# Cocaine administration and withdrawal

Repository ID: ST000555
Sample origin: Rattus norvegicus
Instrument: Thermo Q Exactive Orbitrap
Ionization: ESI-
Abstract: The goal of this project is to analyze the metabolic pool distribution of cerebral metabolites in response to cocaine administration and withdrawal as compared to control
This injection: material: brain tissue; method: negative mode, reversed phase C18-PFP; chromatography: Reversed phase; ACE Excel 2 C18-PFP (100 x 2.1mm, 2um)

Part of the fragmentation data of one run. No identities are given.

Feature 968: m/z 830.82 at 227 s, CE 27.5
strong (>30%): 786.32 797.33 815.13
medium (5-30%): 775.60 781.93 792.80 810.75 815.89 819.71
weak (<5%): 517.38 660.31 693.42 788.50 817.04

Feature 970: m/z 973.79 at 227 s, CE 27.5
strong (>30%): 750.16 778.70
medium (5-30%): 714.39 715.03 728.41 743.10 743.82 751.07 777.50 779.49 827.02 836.15 873.55 880.66 955.93
weak (<5%): 729.38 741.38 768.82 769.70 804.77 837.13 845.34 874.24 896.04 905.45 909.45 942.60 964.50

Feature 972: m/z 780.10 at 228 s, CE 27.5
strong (>30%): 735.52 764.55
medium (5-30%): 731.08 746.48 753.04 769.04
weak (<5%): 516.80 708.65 736.23 754.12 760.02 766.27 766.87

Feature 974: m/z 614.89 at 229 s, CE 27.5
strong (>30%): 581.69 599.56
medium (5-30%): 423.55 571.06 576.98 601.42 603.83
weak (<5%): 487.42 549.63 570.40 586.19 594.94 598.56

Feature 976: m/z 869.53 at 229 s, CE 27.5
strong (>30%): 738.38 739.47
weak (<5%): 522.33 528.36 618.47 659.39 694.41

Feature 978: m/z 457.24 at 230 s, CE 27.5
strong (>30%): 345.21 375.14 377.16
medium (5-30%): 311.18 313.15 343.21 344.48 346.24 376.14 378.23
weak (<5%): 299.07 314.30

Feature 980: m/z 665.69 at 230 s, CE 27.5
strong (>30%): 632.45
medium (5-30%): 627.99 652.07
weak (<5%): 487.56 600.39 649.04 649.79 653.31

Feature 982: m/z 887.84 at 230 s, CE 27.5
strong (>30%): 843.43 869.48 875.65
medium (5-30%): 414.66 487.33 800.63 825.63 826.37 827.10 837.37 844.29 865.36 866.06 866.80 870.36 871.13 871.96
weak (<5%): 457.29 472.19 496.24 790.81 795.35 833.39 838.14 850.24 860.75 863.61 876.57

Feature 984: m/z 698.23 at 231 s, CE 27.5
strong (>30%): 663.00 682.65
medium (5-30%): 421.77 423.26 432.00 441.87 647.82 663.95 675.19 683.66 686.98
weak (<5%): 423.93 425.36 519.07 540.81 549.00 597.61 678.16 678.98 681.97 684.47 687.92

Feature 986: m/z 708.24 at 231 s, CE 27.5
strong (>30%): 581.35 696.05
medium (5-30%): 387.58 572.26 582.30 582.91 633.59 648.19 649.22 656.60 691.47 692.59 695.00
weak (<5%): 269.68 430.03 431.26 463.82 561.33 562.06 566.02 613.22 618.48 621.50 663.66 665.35 690.17 693.52 698.87

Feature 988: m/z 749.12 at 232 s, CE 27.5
strong (>30%): 663.00
medium (5-30%): 421.88 648.15 654.03 664.00 715.09
weak (<5%): 349.30 416.21 441.65 674.17 692.10 702.21 716.25 732.55 736.47 737.10

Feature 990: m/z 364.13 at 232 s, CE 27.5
strong (>30%): 126.98 235.03 288.09 332.12 349.19
medium (5-30%): 154.03 236.11 256.18 273.20 289.14 300.19 305.09 314.09 320.17 333.13 350.20
weak (<5%): 128.04 161.01 187.05 194.97 238.01 257.07 274.12 290.10 317.03 319.22 345.17 346.20

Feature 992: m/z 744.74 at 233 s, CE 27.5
strong (>30%): 702.18 729.13
medium (5-30%): 473.77 483.93 493.81 503.74 703.07 721.62 723.81 724.66 726.16 731.72 732.58
weak (<5%): 423.48 477.83 487.90 497.74 504.60 505.34 597.01 612.11 669.85 693.71 710.56 714.87 722.66 727.19 733.74

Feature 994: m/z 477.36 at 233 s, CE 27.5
strong (>30%): 391.30 415.27 459.28
medium (5-30%): 392.41 416.34 460.33
weak (<5%): 233.20 314.21 343.10 433.24

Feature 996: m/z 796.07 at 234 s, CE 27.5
strong (>30%): 755.83 756.46 757.10
medium (5-30%): 473.86 483.65 493.81 503.78 715.13 741.15 742.09 747.27 759.50 761.38 765.34 771.52 775.69 779.10 779.93 781.09 781.89 783.46 785.98
weak (<5%): 692.06 715.99 727.13 758.13 772.13 776.62

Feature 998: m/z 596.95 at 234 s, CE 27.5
strong (>30%): 585.92
medium (5-30%): 423.46 563.53 577.35 578.44 580.25 581.25 584.80
weak (<5%): 544.83 552.60 553.26 556.10 573.56 582.07 586.92

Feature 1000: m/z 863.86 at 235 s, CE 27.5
strong (>30%): 837.80 841.50 842.39 847.33 848.01 853.77
medium (5-30%): 764.12 800.06 803.40 809.27 810.00 813.44 819.46 831.79 843.57 844.47 845.66 851.51 852.47
weak (<5%): 768.11 773.59 790.62 793.32 799.36 801.08 804.09 820.23 849.13

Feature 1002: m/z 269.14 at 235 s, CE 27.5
strong (>30%): 225.08
weak (<5%): 181.14

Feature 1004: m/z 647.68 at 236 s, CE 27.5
strong (>30%): 607.01 614.38 628.09 631.34 635.49 636.26
medium (5-30%): 592.49 602.38 609.41 610.30 618.17 628.91 632.39 633.80 634.50 637.31 638.43
weak (<5%): 223.91 448.80 492.68 541.99 570.54 584.77 589.05 599.33 603.89 608.15 626.91

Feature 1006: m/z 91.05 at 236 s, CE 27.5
strong (>30%): 91.00
medium (5-30%): 70.93
weak (<5%): 58.96 88.99

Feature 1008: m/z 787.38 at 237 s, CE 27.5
strong (>30%): 764.38 768.84 771.83
medium (5-30%): 737.97 742.41 743.39 746.43 753.62 757.51 760.92 765.13 767.53 772.83 775.21 776.08 776.73
weak (<5%): 719.76 731.15 732.09 733.96 756.66 759.61 761.78 763.77 766.43 770.21

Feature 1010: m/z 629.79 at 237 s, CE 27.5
strong (>30%): 596.76 599.39 602.87 614.03 614.93 616.50 617.45 619.85
medium (5-30%): 366.41 423.37 550.46 555.99 560.34 584.32 585.49 588.18 590.75 593.09 593.94 595.20 596.14 597.64 603.62 610.44 611.36 613.32 618.47 620.61

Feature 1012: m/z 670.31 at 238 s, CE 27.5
strong (>30%): 637.58 643.59 654.70 657.07 658.13
medium (5-30%): 366.36 482.44 581.20 607.02 614.44 621.43 625.62 630.70 631.37 633.70 634.48 636.85 638.65 639.65 640.30 651.43 653.64 659.11 660.39
weak (<5%): 602.34 608.42 644.46 645.75

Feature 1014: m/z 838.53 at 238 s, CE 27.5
strong (>30%): 821.76 825.97
medium (5-30%): 771.15 775.49 777.98 778.91 782.54 796.84 799.77 804.47 818.04 818.94 820.83 822.70 823.30
weak (<5%): 741.80 763.07 766.68 768.06 773.92 781.75 788.93 789.62 793.17 810.01 814.72 824.49 827.00

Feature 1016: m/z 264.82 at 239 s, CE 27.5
strong (>30%): 108.96 246.20
medium (5-30%): 92.89 109.97 170.95 178.10 179.13 192.90 207.25 216.13 218.12 219.09 220.38 221.23 224.82 239.06 244.21 245.25 247.14 265.06
weak (<5%): 123.66 137.19 221.84 234.35 235.20 248.11

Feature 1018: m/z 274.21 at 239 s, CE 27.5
strong (>30%): 230.12
medium (5-30%): 200.12 231.18

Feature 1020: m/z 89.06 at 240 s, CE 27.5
strong (>30%): 89.03
weak (<5%): 88.08

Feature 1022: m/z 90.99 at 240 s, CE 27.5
strong (>30%): 90.96
medium (5-30%): 58.98 71.06
weak (<5%): 88.99

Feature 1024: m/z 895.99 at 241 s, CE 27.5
strong (>30%): 504.23 722.57 791.54 847.66 864.51 875.22 876.88 877.92 880.40
medium (5-30%): 591.47 673.88 677.36 701.58 702.42 744.46 788.20 806.40 820.08 833.36 837.39 839.81 853.05 863.29 865.35 872.56 879.74 881.22 882.02

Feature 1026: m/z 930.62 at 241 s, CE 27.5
strong (>30%): 886.02 886.63 889.64 913.06 918.42
medium (5-30%): 481.46 487.18 487.88 496.60 779.48 826.49 837.77 838.67 843.63 876.14 879.97 880.71 887.30 890.46 891.91 892.62 906.48 908.37 909.25 912.29 913.86 914.86 919.31

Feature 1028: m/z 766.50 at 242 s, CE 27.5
strong (>30%): 725.73 735.84 741.87 745.50 746.26 751.19 751.99 756.40
medium (5-30%): 687.21 687.90 691.24 697.19 706.52 707.94 719.73 721.85 726.51 729.64 730.33 731.47 735.15 739.86 742.73 744.39 750.13 753.90 754.85
weak (<5%): 747.07

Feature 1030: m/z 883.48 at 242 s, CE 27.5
strong (>30%): 752.48 753.42
medium (5-30%): 708.36
weak (<5%): 536.38 632.35 633.39 673.41 709.53

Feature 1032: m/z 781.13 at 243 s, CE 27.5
strong (>30%): 662.84 663.55
medium (5-30%): 414.87 421.69 442.02 509.06 554.56 648.08 653.81 718.91 721.46 731.33 756.31 760.71 761.48 764.26 765.12 766.13 767.36 769.06 770.15
weak (<5%): 487.41 553.42 639.40 655.44 664.37 757.08 762.39

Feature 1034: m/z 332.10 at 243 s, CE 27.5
strong (>30%): 245.10
medium (5-30%): 211.07 246.21
weak (<5%): 120.03 167.04 313.19

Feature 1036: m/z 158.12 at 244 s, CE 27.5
strong (>30%): 158.13
medium (5-30%): 157.31

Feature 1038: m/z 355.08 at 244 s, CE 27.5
strong (>30%): 311.15
medium (5-30%): 193.14 237.09
weak (<5%): 240.01 267.20

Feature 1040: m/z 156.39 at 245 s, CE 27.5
strong (>30%): 156.11
weak (<5%): 113.04 137.05

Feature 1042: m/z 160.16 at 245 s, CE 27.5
strong (>30%): 159.21
medium (5-30%): 160.10

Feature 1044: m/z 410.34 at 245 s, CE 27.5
strong (>30%): 281.24 392.24
medium (5-30%): 127.91 282.24 366.17 393.28
weak (<5%): 365.32 367.25 391.03

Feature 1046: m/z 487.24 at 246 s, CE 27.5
strong (>30%): 166.87 469.28
medium (5-30%): 188.82 323.22 324.28 325.18 380.74 413.31 425.37 442.08 443.35 444.32 445.39 468.05 470.36
weak (<5%): 270.33 281.10 336.77 343.10 371.12 374.28 407.14 415.97 419.08 424.28 451.18 466.03 487.48

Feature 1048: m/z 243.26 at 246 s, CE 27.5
strong (>30%): 78.94
weak (<5%): 198.01 225.12

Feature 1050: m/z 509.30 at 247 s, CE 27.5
strong (>30%): 389.32 491.20
medium (5-30%): 390.35 473.16 492.21
weak (<5%): 474.19

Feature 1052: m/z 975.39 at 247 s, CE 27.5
strong (>30%): 487.24 567.25

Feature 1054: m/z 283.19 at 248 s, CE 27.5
strong (>30%): 221.15 265.19
medium (5-30%): 222.19 266.21

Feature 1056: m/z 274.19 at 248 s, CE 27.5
strong (>30%): 200.03
weak (<5%): 201.01

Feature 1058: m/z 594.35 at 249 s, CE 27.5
strong (>30%): 496.30 514.36 576.24 577.32
medium (5-30%): 497.32 515.47
weak (<5%): 478.46 528.29

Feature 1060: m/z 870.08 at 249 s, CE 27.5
strong (>30%): 803.00 807.14 810.46 836.70 853.32 855.01 857.92
medium (5-30%): 759.32 778.15 788.59 799.65 800.47 805.24 813.09 815.19 826.85 827.70 829.03 837.56 841.30 846.52 848.23 849.02 850.49 851.21 854.02 855.96 858.67

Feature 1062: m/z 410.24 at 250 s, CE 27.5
strong (>30%): 281.10 392.26
medium (5-30%): 127.95 282.26 366.29 393.28
weak (<5%): 305.22 365.12 367.27

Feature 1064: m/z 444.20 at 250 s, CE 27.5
strong (>30%): 128.03 315.22 400.27 426.19
medium (5-30%): 146.08 271.20 314.45 316.17 354.20 382.19 401.36 427.26
weak (<5%): 224.99 253.11 272.38 338.26 355.23

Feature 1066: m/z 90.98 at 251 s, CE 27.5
strong (>30%): 91.02
medium (5-30%): 70.97
weak (<5%): 58.91 88.80

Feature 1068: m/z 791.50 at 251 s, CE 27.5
strong (>30%): 766.35 766.97 776.52
medium (5-30%): 770.51 777.20
weak (<5%): 761.05 771.32
